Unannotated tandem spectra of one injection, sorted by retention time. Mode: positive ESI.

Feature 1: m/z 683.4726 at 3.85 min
351.205 / 11 | 353.221 / 100 | 354.224 / 21

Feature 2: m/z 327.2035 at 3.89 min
83.056 / 9 | 84.998 / 23 | 91.026 / 14 | 97.001 / 12 | 105.043 / 12 | 107.059 / 15
115.012 / 8 | 121.074 / 11 | 131.059 / 10 | 133.077 / 12 | 135.059 / 9 | 138.067 / 11
143.064 / 8 | 145.079 / 16 | 147.092 / 9 | 157.079 / 10 | 163.090 / 9 | 175.092 / 8
177.108 / 9 | 212.125 / 10 | 236.074 / 16 | 262.205 / 8 | 264.184 / 16 | 282.193 / 12
293.218 / 13 | 325.186 / 8 | 325.244 / 11 | 327.202 / 100

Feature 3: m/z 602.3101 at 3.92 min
75.991 / 7 | 111.054 / 8 | 143.988 / 8 | 155.067 / 30 | 157.064 / 25 | 162.001 / 51
175.077 / 8 | 179.028 / 100 | 180.031 / 7 | 231.195 / 8 | 233.043 / 23 | 259.192 / 8
277.203 / 60 | 278.207 / 13 | 295.215 / 19 | 308.080 / 13 | 351.204 / 7 | 352.219 / 6
353.217 / 5 | 370.233 / 34 | 371.236 / 8 | 455.252 / 35 | 456.254 / 10 | 473.263 / 23
474.266 / 7 | 527.276 / 18 | 528.280 / 7 | 602.310 / 10

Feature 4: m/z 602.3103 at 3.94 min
75.991 / 10 | 111.054 / 8 | 115.990 / 7 | 143.988 / 10 | 145.038 / 14 | 155.067 / 31
157.064 / 25 | 161.111 / 7 | 162.000 / 65 | 175.077 / 9 | 179.029 / 100 | 180.032 / 8
231.194 / 8 | 233.043 / 22 | 277.203 / 61 | 278.206 / 12 | 279.219 / 12 | 295.214 / 18
308.080 / 10 | 353.219 / 8 | 370.233 / 26 | 371.236 / 6 | 455.252 / 31 | 456.253 / 9
473.263 / 17 | 527.275 / 15 | 529.291 / 7 | 602.310 / 7

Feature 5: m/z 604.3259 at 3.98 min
75.991 / 6 | 115.991 / 6 | 129.048 / 19 | 139.088 / 11 | 143.988 / 6 | 162.000 / 44
179.028 / 93 | 180.031 / 7 | 181.103 / 10 | 203.111 / 5 | 233.043 / 30 | 275.148 / 21
277.204 / 11 | 279.218 / 45 | 280.222 / 10 | 295.214 / 6 | 308.080 / 13 | 351.206 / 23
352.211 / 6 | 353.221 / 100 | 354.226 / 22 | 372.247 / 19 | 455.254 / 7 | 457.267 / 24
458.268 / 6 | 475.280 / 15 | 529.291 / 9 | 604.325 / 7

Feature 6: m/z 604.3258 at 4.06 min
75.991 / 7 | 115.990 / 6 | 143.988 / 8 | 157.082 / 34 | 162.000 / 51 | 167.122 / 5
179.028 / 100 | 180.031 / 7 | 233.043 / 21 | 233.211 / 23 | 234.213 / 5 | 243.196 / 5
245.044 / 5 | 261.207 / 11 | 279.219 / 26 | 280.223 / 5 | 297.231 / 9 | 308.079 / 11
353.221 / 23 | 354.234 / 8 | 372.248 / 29 | 373.252 / 7 | 457.268 / 32 | 458.271 / 10
475.279 / 20 | 476.281 / 5 | 529.291 / 14 | 604.325 / 11

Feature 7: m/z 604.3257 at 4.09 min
75.991 / 3 | 137.019 / 3 | 141.104 / 4 | 155.031 / 4 | 162.000 / 15 | 179.028 / 39
183.117 / 9 | 233.043 / 10 | 233.211 / 3 | 251.222 / 6 | 279.218 / 7 | 297.230 / 3
308.080 / 4 | 311.191 / 5 | 321.233 / 4 | 335.208 / 10 | 351.203 / 10 | 353.221 / 100
354.225 / 19 | 369.185 / 7 | 372.249 / 8 | 387.200 / 3 | 457.267 / 10 | 458.269 / 3
475.278 / 5 | 529.291 / 5

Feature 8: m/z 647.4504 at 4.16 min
317.198 / 17 | 318.201 / 4 | 335.209 / 100 | 336.213 / 21

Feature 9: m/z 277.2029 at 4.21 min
79.024 / 43 | 81.040 / 33 | 91.025 / 64 | 93.041 / 100 | 95.020 / 18 | 95.057 / 45
105.042 / 57 | 107.058 / 67 | 109.038 / 16 | 109.074 / 19 | 119.059 / 49 | 121.077 / 34
123.055 / 21 | 131.062 / 26 | 133.077 / 36 | 135.093 / 32 | 137.072 / 17 | 145.078 / 23
147.093 / 43 | 149.110 / 20 | 151.089 / 19 | 161.110 / 21 | 163.126 / 16 | 165.107 / 16
171.096 / 16 | 257.254 / 16 | 275.263 / 75 | 277.203 / 77

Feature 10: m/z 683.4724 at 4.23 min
335.208 / 8 | 336.212 / 5 | 349.190 / 9 | 350.194 / 7 | 351.203 / 8 | 353.221 / 100
354.224 / 22 | 355.227 / 4 | 367.237 / 20 | 368.240 / 16 | 369.187 / 18 | 369.243 / 3
375.205 / 3 | 387.198 / 12

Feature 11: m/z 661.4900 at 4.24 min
277.203 / 7 | 278.208 / 4 | 295.214 / 10 | 313.224 / 5 | 317.200 / 4 | 333.164 / 12
335.209 / 25 | 336.213 / 4 | 347.210 / 8 | 349.188 / 47 | 350.192 / 8 | 351.177 / 23
351.201 / 21 | 352.183 / 4 | 353.220 / 100 | 354.224 / 14 | 367.238 / 4 | 369.187 / 14

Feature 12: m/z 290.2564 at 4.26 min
79.022 / 4 | 81.039 / 5 | 88.046 / 22 | 93.040 / 6 | 95.020 / 6 | 105.044 / 7
107.021 / 5 | 107.059 / 6 | 118.060 / 10 | 121.040 / 4 | 121.077 / 4 | 122.056 / 7
131.063 / 6 | 133.076 / 4 | 135.092 / 4 | 145.078 / 5 | 149.078 / 4 | 151.089 / 14
157.078 / 5 | 175.090 / 7 | 177.071 / 7 | 193.104 / 11 | 242.232 / 100 | 243.236 / 10
272.247 / 6 | 275.200 / 4 | 288.273 / 5 | 290.257 / 44

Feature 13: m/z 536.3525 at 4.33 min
104.079 / 5 | 184.054 / 20 | 433.286 / 19 | 434.288 / 6 | 447.267 / 3 | 449.282 / 100
450.285 / 29 | 451.288 / 4 | 459.267 / 12 | 460.271 / 3 | 477.278 / 6 | 536.352 / 17

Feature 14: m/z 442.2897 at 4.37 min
81.039 / 5 | 86.067 / 10 | 93.041 / 5 | 95.058 / 3 | 103.027 / 5 | 107.059 / 4
120.055 / 100 | 121.059 / 8 | 132.077 / 15 | 133.078 / 5 | 145.078 / 4 | 147.095 / 4
149.037 / 4 | 149.108 / 4 | 161.110 / 5 | 166.066 / 31 | 167.068 / 4 | 258.134 / 7
259.191 / 3 | 277.204 / 11 | 278.205 / 3 | 351.178 / 8 | 369.188 / 4

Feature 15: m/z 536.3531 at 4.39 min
104.080 / 4 | 184.054 / 18 | 431.272 / 7 | 433.287 / 17 | 434.290 / 5 | 447.267 / 31
448.269 / 9 | 449.282 / 100 | 450.286 / 26 | 451.291 / 4 | 459.267 / 10 | 475.263 / 7
477.276 / 5 | 534.335 / 3 | 536.352 / 19

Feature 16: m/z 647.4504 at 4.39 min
165.106 / 4 | 277.202 / 5 | 279.218 / 6 | 297.230 / 3 | 311.209 / 3 | 335.209 / 100
336.214 / 21 | 337.220 / 3 | 361.225 / 13 | 362.227 / 4 | 409.248 / 7

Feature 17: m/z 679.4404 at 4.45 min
333.166 / 6 | 335.210 / 100 | 336.214 / 20 | 337.220 / 5 | 337.263 / 68 | 338.267 / 13
348.995 / 12 | 349.135 / 5 | 351.205 / 38 | 352.207 / 9 | 353.221 / 5 | 364.244 / 4
365.095 / 11 | 365.221 / 94 | 366.225 / 22 | 367.178 / 3 | 367.235 / 67 | 368.240 / 13
369.187 / 18 | 370.192 / 4 | 521.281 / 4 | 539.287 / 4 | 622.032 / 5

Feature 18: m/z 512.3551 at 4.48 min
144.078 / 4 | 212.111 / 5 | 236.133 / 100 | 237.138 / 12 | 342.270 / 6 | 480.363 / 3
494.343 / 6 | 496.359 / 16 | 497.366 / 3 | 498.375 / 15 | 510.360 / 5 | 512.356 / 53

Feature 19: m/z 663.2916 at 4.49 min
98.956 / 3 | 154.988 / 18 | 173.000 / 3 | 211.019 / 3 | 229.031 / 6 | 234.961 / 4
247.042 / 3 | 335.209 / 4 | 337.264 / 100 | 338.267 / 26 | 339.269 / 3

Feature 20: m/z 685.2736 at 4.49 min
176.972 / 19 | 194.984 / 17 | 251.015 / 4 | 256.944 / 20 | 269.026 / 20 | 274.955 / 4
330.985 / 28 | 331.990 / 3 | 335.209 / 5 | 337.264 / 49 | 338.268 / 15 | 339.271 / 3
348.996 / 83 | 349.999 / 6 | 362.256 / 5 | 423.037 / 6 | 439.216 / 9 | 457.228 / 3
513.254 / 4 | 531.267 / 19 | 532.270 / 6 | 593.222 / 6 | 609.192 / 3 | 622.029 / 3
667.265 / 7 | 685.273 / 100

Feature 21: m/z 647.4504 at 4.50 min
333.194 / 10 | 335.209 / 100 | 336.212 / 22 | 337.224 / 22 | 337.264 / 7 | 338.228 / 3

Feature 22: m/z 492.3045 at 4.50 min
86.067 / 5 | 104.080 / 23 | 124.975 / 7 | 184.054 / 100 | 185.057 / 7 | 309.231 / 3
474.291 / 4 | 492.305 / 12

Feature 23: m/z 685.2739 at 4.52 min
176.972 / 19 | 194.984 / 16 | 203.085 / 3 | 251.015 / 4 | 256.944 / 20 | 269.026 / 22
274.955 / 4 | 330.985 / 27 | 335.210 / 2 | 337.265 / 47 | 338.268 / 12 | 339.270 / 4
348.997 / 74 | 350.001 / 6 | 351.002 / 2 | 361.225 / 2 | 375.205 / 3 | 423.037 / 7
439.216 / 9 | 457.227 / 3 | 513.256 / 4 | 531.267 / 18 | 532.272 / 5 | 593.225 / 6
594.228 / 2 | 667.263 / 8 | 668.265 / 3 | 685.273 / 100

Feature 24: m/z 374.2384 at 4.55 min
156.058 / 3 | 161.111 / 3 | 165.064 / 6 | 201.145 / 3 | 211.099 / 3 | 219.158 / 5
230.126 / 5 | 247.138 / 5 | 256.144 / 35 | 265.150 / 100 | 266.152 / 5 | 274.155 / 27
275.119 / 7 | 293.130 / 9 | 311.142 / 13 | 329.153 / 5

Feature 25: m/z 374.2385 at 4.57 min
156.059 / 4 | 161.110 / 3 | 165.064 / 8 | 201.146 / 4 | 211.099 / 4 | 219.158 / 5
230.126 / 6 | 247.138 / 6 | 256.143 / 30 | 265.150 / 100 | 266.152 / 5 | 274.156 / 30
275.118 / 7 | 293.130 / 9 | 311.142 / 15 | 329.154 / 5

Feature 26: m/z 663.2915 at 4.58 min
98.956 / 4 | 154.988 / 23 | 173.001 / 5 | 211.019 / 4 | 229.031 / 6 | 234.961 / 5
247.043 / 3 | 290.990 / 3 | 335.209 / 9 | 337.264 / 100 | 338.267 / 26 | 353.220 / 4

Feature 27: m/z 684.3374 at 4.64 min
120.019 / 14 | 122.035 / 6 | 124.014 / 4 | 150.032 / 11 | 152.048 / 5 | 166.029 / 100
167.032 / 10 | 168.044 / 10 | 178.030 / 4 | 184.041 / 8 | 186.057 / 3 | 196.042 / 48
197.045 / 6 | 214.054 / 79 | 215.057 / 9 | 232.065 / 24 | 233.069 / 3 | 250.077 / 3
335.209 / 5 | 337.264 / 65 | 338.267 / 16 | 367.239 / 5 | 600.293 / 14 | 601.295 / 6
630.303 / 6

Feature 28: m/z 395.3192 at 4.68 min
70.033 / 26 | 81.040 / 4 | 95.057 / 6 | 97.048 / 4 | 109.074 / 4 | 115.060 / 100
116.045 / 58 | 133.074 / 14 | 359.297 / 6 | 377.308 / 5 | 378.292 / 35 | 379.295 / 9
395.320 / 11

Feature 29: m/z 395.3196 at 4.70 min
70.033 / 25 | 81.039 / 6 | 95.057 / 8 | 97.049 / 6 | 109.074 / 5 | 115.060 / 100
116.044 / 55 | 117.049 / 3 | 123.090 / 3 | 133.073 / 15 | 166.101 / 4 | 226.127 / 4
359.298 / 6 | 377.308 / 6 | 378.292 / 29 | 379.295 / 7 | 393.256 / 5 | 395.321 / 9

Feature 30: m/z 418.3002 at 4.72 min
95.031 / 3 | 110.045 / 97 | 111.048 / 7 | 156.055 / 100 | 157.058 / 8 | 372.292 / 3
418.300 / 14

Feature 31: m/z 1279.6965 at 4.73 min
152.048 / 8 | 188.073 / 6 | 206.084 / 6 | 337.265 / 26 | 338.268 / 6 | 478.289 / 4
522.280 / 4 | 538.291 / 8 | 544.261 / 3 | 556.302 / 79 | 557.306 / 21 | 558.307 / 5
586.314 / 12 | 587.318 / 5 | 604.324 / 36 | 605.328 / 12 | 606.326 / 3 | 622.335 / 28
623.340 / 9 | 640.346 / 100 | 641.349 / 34 | 642.352 / 8

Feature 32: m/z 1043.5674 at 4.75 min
88.010 / 5 | 106.023 / 11 | 154.989 / 9 | 173.001 / 5 | 245.212 / 5 | 260.039 / 6
263.223 / 17 | 264.228 / 3 | 337.264 / 100 | 338.268 / 22 | 350.259 / 8 | 417.234 / 14
418.237 / 3 | 504.269 / 21 | 505.272 / 6 | 522.280 / 54 | 523.283 / 14 | 524.285 / 3

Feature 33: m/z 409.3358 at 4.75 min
81.040 / 6 | 84.051 / 84 | 85.055 / 5 | 95.057 / 7 | 102.066 / 3 | 109.076 / 4
112.050 / 3 | 119.061 / 3 | 129.078 / 58 | 130.062 / 100 | 131.065 / 12 | 136.908 / 4
140.046 / 3 | 147.090 / 50 | 148.095 / 5 | 172.930 / 3 | 337.194 / 5 | 407.283 / 3
409.335 / 50

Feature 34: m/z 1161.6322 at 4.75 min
152.048 / 6 | 188.073 / 9 | 206.085 / 7 | 220.020 / 5 | 337.264 / 46 | 338.267 / 9
478.291 / 7 | 538.292 / 13 | 539.294 / 4 | 556.303 / 100 | 557.305 / 26 | 558.311 / 7
586.311 / 14 | 587.319 / 3 | 604.323 / 21 | 605.328 / 7 | 622.335 / 27 | 623.338 / 10
640.346 / 73 | 641.350 / 26 | 642.353 / 6

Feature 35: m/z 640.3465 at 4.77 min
122.034 / 11 | 140.047 / 11 | 152.048 / 7 | 170.060 / 5 | 188.072 / 28 | 206.084 / 6
220.020 / 11 | 276.049 / 4 | 294.062 / 8 | 337.263 / 100 | 338.268 / 22 | 339.272 / 3
538.290 / 15 | 539.293 / 6 | 556.302 / 30 | 557.305 / 12 | 586.310 / 5

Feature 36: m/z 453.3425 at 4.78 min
109.074 / 1 | 140.045 / 1 | 175.102 / 1 | 184.053 / 1 | 187.105 / 8 | 188.108 / 3
189.071 / 1 | 212.113 / 5 | 213.117 / 1 | 226.131 / 1 | 227.138 / 5 | 228.144 / 1
282.266 / 11 | 283.202 / 1 | 283.269 / 2 | 296.211 / 1 | 297.221 / 1 | 317.168 / 1
321.232 / 1 | 335.176 / 1 | 337.202 / 1 | 355.230 / 11 | 356.232 / 3 | 357.235 / 1
451.346 / 1 | 453.343 / 100

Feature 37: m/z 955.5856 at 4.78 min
146.960 / 3 | 184.054 / 58 | 185.058 / 4 | 337.264 / 100 | 338.267 / 23 | 478.290 / 11
483.245 / 17 | 484.247 / 5 | 520.335 / 43 | 521.341 / 12 | 539.311 / 4 | 542.320 / 42
543.323 / 11

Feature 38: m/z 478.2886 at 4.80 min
81.040 / 3 | 95.057 / 4 | 184.053 / 4 | 263.223 / 4 | 306.268 / 13 | 337.263 / 100
338.267 / 22

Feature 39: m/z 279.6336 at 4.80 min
79.023 / 7 | 81.040 / 10 | 86.067 / 24 | 91.026 / 9 | 93.041 / 19 | 95.057 / 14
104.079 / 15 | 107.058 / 9 | 109.075 / 8 | 112.965 / 15 | 119.059 / 10 | 121.076 / 13
124.974 / 48 | 130.977 / 9 | 133.078 / 8 | 135.093 / 11 | 136.908 / 13 | 149.110 / 13
154.919 / 7 | 161.111 / 9 | 162.924 / 16 | 166.042 / 10 | 180.937 / 12 | 181.007 / 21
184.054 / 100 | 210.951 / 7 | 240.085 / 63 | 277.201 / 10

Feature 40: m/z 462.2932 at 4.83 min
95.058 / 3 | 108.978 / 4 | 123.093 / 3 | 126.006 / 10 | 136.975 / 4 | 164.026 / 7
165.010 / 9 | 182.038 / 100 | 183.040 / 6 | 337.265 / 27 | 338.266 / 8 | 444.283 / 8

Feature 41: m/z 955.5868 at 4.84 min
104.080 / 7 | 184.054 / 4 | 216.046 / 5 | 263.223 / 5 | 306.269 / 6 | 337.264 / 100
338.268 / 20 | 417.235 / 5 | 460.277 / 24 | 461.282 / 6 | 478.289 / 79 | 479.292 / 21
480.293 / 4 | 483.243 / 6 | 520.337 / 14 | 521.341 / 4 | 542.319 / 15 | 543.326 / 4

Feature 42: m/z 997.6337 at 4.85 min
104.080 / 10 | 184.054 / 19 | 502.326 / 5 | 520.337 / 100 | 521.340 / 28 | 522.344 / 5

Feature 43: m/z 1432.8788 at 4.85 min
104.080 / 6 | 478.288 / 7 | 520.339 / 100 | 521.341 / 28 | 522.351 / 4 | 542.320 / 19
543.322 / 7 | 1039.687 / 40 | 1040.683 / 35 | 1041.702 / 6 | 1042.697 / 3 | 1061.660 / 18
1062.667 / 12 | 1063.664 / 3

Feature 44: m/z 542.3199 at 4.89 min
86.067 / 7 | 104.080 / 47 | 124.974 / 6 | 146.959 / 11 | 184.054 / 100 | 258.096 / 4
337.264 / 8 | 483.244 / 58 | 484.248 / 19 | 528.342 / 4 | 542.319 / 9

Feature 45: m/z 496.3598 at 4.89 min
144.078 / 6 | 236.134 / 100 | 237.137 / 13 | 391.273 / 3 | 407.269 / 17 | 408.275 / 4
478.349 / 16 | 479.352 / 5 | 496.360 / 78

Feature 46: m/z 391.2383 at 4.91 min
81.039 / 1 | 93.042 / 1 | 95.056 / 2 | 107.060 / 1 | 109.072 / 2 | 121.075 / 1
133.035 / 2 | 133.078 / 2 | 145.078 / 1 | 147.093 / 2 | 149.110 / 2 | 150.094 / 2
154.987 / 2 | 157.064 / 1 | 159.097 / 1 | 163.056 / 1 | 196.073 / 1 | 206.139 / 1
222.138 / 1 | 306.232 / 1 | 317.194 / 1 | 341.199 / 1 | 349.249 / 1 | 350.260 / 1
371.208 / 1 | 374.260 / 2 | 389.219 / 1 | 391.239 / 100

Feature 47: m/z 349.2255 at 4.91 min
79.025 / 2 | 90.026 / 1 | 93.041 / 1 | 95.056 / 1 | 105.045 / 1 | 107.058 / 2
121.074 / 1 | 123.095 / 1 | 133.079 / 1 | 135.057 / 1 | 135.090 / 1 | 149.111 / 1
150.104 / 1 | 151.091 / 1 | 152.048 / 1 | 164.051 / 1 | 178.066 / 1 | 222.131 / 1
234.132 / 1 | 259.150 / 1 | 264.182 / 1 | 280.138 / 1 | 291.184 / 1 | 306.232 / 1
319.212 / 2 | 333.225 / 1 | 347.209 / 19 | 349.226 / 100

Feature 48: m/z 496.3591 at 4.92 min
124.975 / 5 | 144.079 / 4 | 184.054 / 100 | 185.057 / 7 | 236.134 / 82 | 237.137 / 10
478.347 / 13 | 479.351 / 4 | 496.360 / 65

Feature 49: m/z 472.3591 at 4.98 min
144.079 / 6 | 236.134 / 100 | 237.137 / 12 | 454.348 / 16 | 455.352 / 5 | 472.359 / 72

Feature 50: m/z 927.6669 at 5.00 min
104.080 / 11 | 184.053 / 25 | 321.230 / 4 | 335.180 / 21 | 336.187 / 4 | 337.265 / 14
338.266 / 3 | 341.196 / 4 | 353.192 / 28 | 457.225 / 3 | 478.325 / 8 | 496.336 / 100
497.341 / 17 | 498.337 / 3 | 631.424 / 5

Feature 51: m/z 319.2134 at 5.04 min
81.040 / 6 | 95.057 / 6 | 105.043 / 6 | 107.058 / 12 | 109.038 / 10 | 109.075 / 9
119.059 / 6 | 123.056 / 46 | 135.058 / 33 | 135.094 / 5 | 137.070 / 7 | 149.073 / 12
159.094 / 8 | 161.072 / 8 | 161.111 / 6 | 177.108 / 15 | 179.122 / 100 | 180.127 / 9
191.125 / 5 | 193.140 / 6 | 205.142 / 6 | 243.195 / 5 | 265.166 / 30 | 271.194 / 7
301.204 / 14 | 303.226 / 6 | 317.164 / 13 | 319.213 / 65

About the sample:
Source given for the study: Several mushrooms species
Instrument: impact HD
Setting: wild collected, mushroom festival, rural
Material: mushroom fruiting body tissue
Extract: methanol
Dataset: Mount Pisgah Mushrooms 2019 Samples
Repository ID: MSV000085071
